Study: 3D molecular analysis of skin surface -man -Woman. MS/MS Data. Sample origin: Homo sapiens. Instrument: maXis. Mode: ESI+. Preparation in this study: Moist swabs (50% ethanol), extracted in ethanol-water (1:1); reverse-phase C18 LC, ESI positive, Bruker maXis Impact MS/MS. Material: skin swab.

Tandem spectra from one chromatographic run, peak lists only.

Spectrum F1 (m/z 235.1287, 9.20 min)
235.129|100, 233.113|16, 220.893|14, 121.085|11

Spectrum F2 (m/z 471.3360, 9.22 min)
471.341|100, 199.168|14, 271.171|14, 315.301|14, 158.966|12, 128.951|12
215.109|11, 469.335|10, 321.038|9, 371.013|9, 378.678|9, 469.296|9
439.358|8, 469.391|8, 450.736|8, 336.924|7, 391.323|7, 401.292|7

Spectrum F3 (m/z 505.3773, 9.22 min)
241.243|100, 432.787|91, 327.158|86, 487.889|84, 503.423|82, 435.345|77
489.349|73, 184.892|70, 390.843|70, 503.366|70, 498.567|68, 432.927|61
502.321|57, 284.699|48, 375.100|48, 178.172|43, 498.128|41, 502.776|39

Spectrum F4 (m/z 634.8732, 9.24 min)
498.903|100, 634.879|82, 158.963|67, 362.920|67, 631.454|61, 379.313|61
430.915|59, 632.492|50, 226.951|48, 212.093|47, 566.876|46, 632.433|43
346.972|42, 498.959|42, 97.063|41, 319.229|41, 305.702|39, 322.116|39

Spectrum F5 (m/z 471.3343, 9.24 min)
469.346|100, 149.063|57, 360.326|57, 405.329|54, 320.728|49, 429.377|48
469.391|41, 336.913|38, 347.105|32, 101.040|31, 324.894|22, 467.276|14

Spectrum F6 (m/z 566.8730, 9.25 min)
430.911|100, 226.950|34, 362.923|30, 498.909|28, 431.911|16, 280.012|16
207.105|15, 104.025|13, 563.380|13, 419.748|13, 158.964|13, 431.334|12
496.308|12, 564.333|12, 565.326|12, 229.765|11, 207.196|11, 228.013|11

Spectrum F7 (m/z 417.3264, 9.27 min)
415.316|100, 294.135|82, 413.687|80, 307.919|75, 216.917|73, 112.963|71
401.276|55, 392.967|44, 251.130|40, 392.908|33, 392.367|25, 392.119|22

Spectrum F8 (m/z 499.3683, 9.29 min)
226.953|100, 497.320|15, 294.938|15, 497.353|14, 429.302|13, 497.227|12
429.337|11, 112.956|11, 365.141|10, 295.947|10, 227.962|10, 263.133|8
273.154|8, 320.867|8, 435.184|8, 321.031|7, 403.792|7, 243.141|6

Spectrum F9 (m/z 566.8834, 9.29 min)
226.952|100, 362.931|83, 294.939|52, 158.973|33, 226.981|33, 227.949|32
497.283|30, 542.618|30, 500.918|28, 430.294|27, 535.331|27, 337.682|26
368.121|26, 502.371|25, 90.975|24, 275.135|24, 294.357|24, 160.965|22

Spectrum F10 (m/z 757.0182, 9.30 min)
365.133|100, 337.100|79, 474.286|73, 517.380|73, 223.087|68, 349.245|67
404.953|65, 753.521|63, 753.267|62, 548.391|61, 461.363|60, 427.290|58
688.645|58, 711.458|58, 307.350|57, 462.287|57, 366.900|56, 368.358|56

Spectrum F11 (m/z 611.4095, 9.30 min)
609.417|100, 587.354|89, 593.390|82, 270.853|79, 608.459|79, 154.987|75
158.968|74, 609.448|74, 604.275|71, 429.308|68, 345.321|62, 354.322|61
456.821|61, 330.150|58, 385.287|58, 609.484|58, 226.949|56, 412.384|56

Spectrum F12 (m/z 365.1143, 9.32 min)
226.954|100, 363.245|55, 363.194|40, 158.967|39, 149.929|28, 294.938|28
201.119|26, 124.027|25, 227.950|23, 228.964|23, 362.237|23, 237.125|21
330.117|20, 363.348|20, 185.192|18, 175.847|13, 95.914|9, 144.123|6

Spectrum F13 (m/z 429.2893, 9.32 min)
226.952|100, 429.294|48, 119.087|30, 372.295|24, 227.959|24, 141.069|23
158.962|23, 163.076|22, 245.182|22, 157.025|21, 227.169|21, 295.947|21
390.871|20, 427.300|19, 337.290|19, 226.801|18, 383.364|18, 231.168|18

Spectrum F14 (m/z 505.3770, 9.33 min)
124.031|100, 485.382|100, 463.387|96, 465.377|93, 503.370|91, 193.117|89
467.347|89, 372.399|87, 362.188|85, 162.979|83, 316.766|80, 465.321|78
436.106|76, 475.952|72, 373.164|67, 306.249|54, 502.415|54, 362.218|48

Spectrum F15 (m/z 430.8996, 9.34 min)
226.951|100, 429.297|57, 429.374|35, 428.302|32, 277.176|25, 123.080|22
158.963|22, 294.934|21, 115.141|21, 364.069|20, 107.088|20, 159.002|20
191.185|20, 297.874|20, 363.920|19, 228.950|18, 418.982|18, 227.963|18

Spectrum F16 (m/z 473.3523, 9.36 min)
270.974|100, 471.333|100, 336.926|47, 148.124|46, 191.108|41, 388.980|41
404.068|39, 186.141|37, 430.380|37, 433.313|36, 471.688|36, 429.375|35
454.212|34, 471.537|32, 379.922|30, 203.100|29, 235.127|27, 291.016|27

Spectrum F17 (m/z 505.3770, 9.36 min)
310.906|100, 467.995|88, 437.191|86, 439.183|83, 386.178|81, 466.176|81
503.383|81, 367.071|76, 241.141|69, 366.130|62, 437.362|62, 503.318|55
385.178|52, 459.343|48, 498.941|29

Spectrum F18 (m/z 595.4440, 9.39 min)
595.451|100, 593.440|50, 593.931|30, 592.466|19, 221.120|17, 490.406|17
399.416|14, 507.477|14, 187.017|14, 249.744|14, 313.194|13, 252.882|13
308.195|13, 315.163|13, 315.682|13, 593.354|13, 567.387|13, 255.161|12

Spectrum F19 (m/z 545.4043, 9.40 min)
545.397|100, 543.401|73, 477.359|56, 188.110|54, 252.880|54, 388.846|50
360.130|49, 510.612|49, 431.673|46, 499.358|42, 428.363|38, 474.415|36
243.943|33, 271.984|30, 184.875|29, 542.385|27, 478.299|26, 227.929|17

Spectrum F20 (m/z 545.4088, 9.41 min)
545.416|100, 543.392|34, 542.630|29, 147.113|24, 522.521|23, 507.373|22
300.976|20, 300.749|18, 361.305|18, 362.930|17, 543.502|17, 331.183|16
471.303|16, 473.821|16, 479.365|16, 233.114|15, 244.951|15, 445.305|14

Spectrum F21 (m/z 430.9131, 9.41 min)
226.950|100, 428.243|34, 205.064|28, 227.953|28, 429.327|28, 362.937|28
365.140|25, 295.094|25, 295.132|23, 158.967|23, 165.978|23, 429.377|23
428.305|21, 180.913|21, 173.081|20, 294.930|20, 362.899|18, 429.288|15

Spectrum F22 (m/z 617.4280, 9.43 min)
617.436|100, 614.947|36, 336.950|18, 309.114|18, 263.122|18, 503.878|17
601.469|16, 299.198|16, 226.953|15, 440.384|15, 546.416|14, 547.835|14
430.900|14, 480.831|13, 545.411|13, 549.388|13, 615.427|13, 334.168|13

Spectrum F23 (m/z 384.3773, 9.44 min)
303.308|100, 366.370|88, 367.355|88, 234.788|84, 233.075|68, 342.235|66
368.365|50, 382.136|50

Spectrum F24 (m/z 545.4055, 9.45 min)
543.383|100, 479.356|38, 542.399|36, 501.603|36, 137.097|35, 426.989|34
265.102|33, 508.330|32, 237.189|31, 259.135|30, 487.418|30, 226.950|29
440.899|29, 261.148|28, 98.984|26, 475.431|26, 478.352|26, 320.856|26

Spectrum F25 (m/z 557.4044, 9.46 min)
218.915|100, 555.417|94, 555.466|84, 330.811|68, 501.323|68, 555.843|66
101.062|65, 266.147|63, 422.972|61, 435.354|53, 487.372|53, 554.565|53
470.712|52, 493.382|50, 365.133|45, 491.359|45, 550.201|45, 217.172|44

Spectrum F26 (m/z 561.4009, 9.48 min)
559.397|100, 558.418|97, 558.385|80, 442.316|71, 311.246|67, 285.333|64
446.386|63, 362.729|61, 291.159|60, 491.760|54, 335.169|50, 515.341|46
558.485|44, 336.851|43, 454.878|43, 559.432|43, 243.943|40, 464.364|40

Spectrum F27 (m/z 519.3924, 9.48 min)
519.397|100, 517.370|87, 235.136|26, 109.062|25, 407.355|23, 516.371|22
381.285|22, 516.326|22, 264.264|21, 388.399|21, 481.923|21, 176.928|18
207.113|18, 97.010|17, 313.272|16, 379.914|16, 513.950|14, 517.466|13

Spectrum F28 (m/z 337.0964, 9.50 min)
335.179|100, 278.273|50, 212.191|35, 109.075|34, 205.147|32, 215.036|20
293.016|11

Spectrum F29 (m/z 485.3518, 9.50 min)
485.358|100, 208.836|13, 201.097|12, 395.234|10, 415.299|10, 191.100|10
104.082|9, 483.357|8, 483.226|8, 172.119|8, 309.164|7, 357.280|6
353.139|6, 266.780|5, 274.956|4

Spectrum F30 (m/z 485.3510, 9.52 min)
349.178|100, 201.082|75, 156.141|71, 147.079|70, 284.913|65, 482.321|65
278.114|60, 415.336|59, 483.352|56, 352.201|52, 465.373|51, 173.118|49
254.958|48, 281.003|48, 441.342|46, 481.079|41, 399.194|32, 466.378|27
